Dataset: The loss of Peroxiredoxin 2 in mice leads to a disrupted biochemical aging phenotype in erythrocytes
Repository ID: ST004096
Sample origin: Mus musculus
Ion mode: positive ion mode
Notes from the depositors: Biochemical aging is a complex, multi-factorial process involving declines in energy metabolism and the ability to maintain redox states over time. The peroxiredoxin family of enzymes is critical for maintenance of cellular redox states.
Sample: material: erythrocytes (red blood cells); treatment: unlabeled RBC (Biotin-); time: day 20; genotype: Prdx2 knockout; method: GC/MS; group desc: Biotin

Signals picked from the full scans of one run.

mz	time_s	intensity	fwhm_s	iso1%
219.0	903	7.9e4	1	-
251.1	903	7.5e4	3	-
165.1	903	7.4e4	5	-
195.1	903	8.3e4	2	-
87.1	903	8.3e4	1	-
299.0	903	6.5e4	3	-
117.1	904	1.1e5	2	-
269.2	904	7.1e4	2	-
327.8	904	6.3e4	1	-
83.1	904	6.3e4	1	-
176.6	904	8.0e4	2	-
324.4	904	7.4e4	2	-
132.8	904	1.8e5	2	-
339.2	904	8.0e4	2	-
250.0	904	7.2e4	3	-
401.2	904	7.0e4	2	-
279.6	904	7.5e4	7	-
134.5	905	8.8e4	3	16
209.9	905	7.4e4	2	-
210.2	905	8.0e4	5	-
315.3	905	8.1e4	3	-
118.3	905	6.5e4	3	-
205.7	905	2.0e5	2	-
103.1	905	6.5e4	2	-
222.3	906	6.9e4	7	-
432.2	906	6.7e4	1	-
204.0	906	9.7e4	4	-
326.5	906	9.2e4	2	-
93.1	906	7.8e4	2	-
121.0	906	6.9e4	1	-
356.2	906	1.0e5	4	-
563.3	906	7.0e4	2	25
134.2	906	6.8e4	2	-
105.0	906	6.3e4	2	-
96.8	907	9.3e4	1	-
146.2	907	8.2e4	3	-
71.1	907	8.0e4	4	-
248.7	907	7.1e4	2	-
189.3	907	6.7e4	4	-
132.8	907	2.3e5	1	-
280.2	907	1.6e5	2	-
197.2	907	9.6e4	7	-
328.0	907	7.6e4	8	-
343.1	908	1.6e5	8	-
203.3	908	6.5e4	7	-
190.4	908	1.4e5	3	-
340.3	908	1.1e5	4	-
329.0	908	7.7e4	3	-
431.3	908	6.8e4	1	-
218.7	909	6.2e4	2	-
121.1	909	7.1e4	4	-
131.3	909	6.5e4	3	-
428.8	909	1.4e5	2	-
178.1	909	6.5e4	1	-
194.1	909	1.0e5	4	-
239.0	909	9.8e4	4	-
177.3	910	8.3e4	3	-
329.2	910	8.0e4	4	30
253.5	910	7.8e4	2	-
57.1	910	7.8e4	3	-
203.1	910	6.8e4	3	-
299.1	910	6.5e4	4	-
430.2	911	1.1e5	2	-
118.2	911	7.6e4	1	-
132.1	911	8.0e4	4	-
325.3	912	1.9e5	3	-
103.1	912	7.8e4	2	-
344.2	912	7.4e4	1	-
375.1	912	7.0e4	2	-
489.2	912	6.7e4	1	-
205.7	912	2.2e5	2	-
204.6	912	9.4e4	3	-
313.2	912	8.2e4	3	-
399.1	912	8.0e4	3	-
223.0	912	7.3e4	1	-
220.4	912	6.8e4	4	-
326.7	912	1.6e5	1	-
177.1	912	1.3e5	10	-
340.5	912	1.6e5	2	-
146.1	913	1.2e5	2	-
266.1	913	9.4e4	4	-
95.6	913	1.9e5	1	-
77.1	913	9.2e4	1	-
279.1	913	7.3e4	7	-
253.1	914	1.0e5	5	-
203.1	914	6.4e4	7	-
75.3	914	2.3e5	2	-
163.0	914	9.6e4	2	-
204.9	914	1.7e5	11	-
280.3	914	1.4e5	4	-
96.9	914	9.1e4	4	-
339.6	914	6.9e4	2	-
429.5	915	1.1e5	1	-
117.0	915	1.0e5	9	-
72.3	915	2.8e5	4	-
251.1	915	1.1e5	4	-
278.5	915	8.1e4	2	-
88.0	915	6.4e4	1	-
399.2	915	8.4e4	1	-
145.2	915	7.3e4	3	-
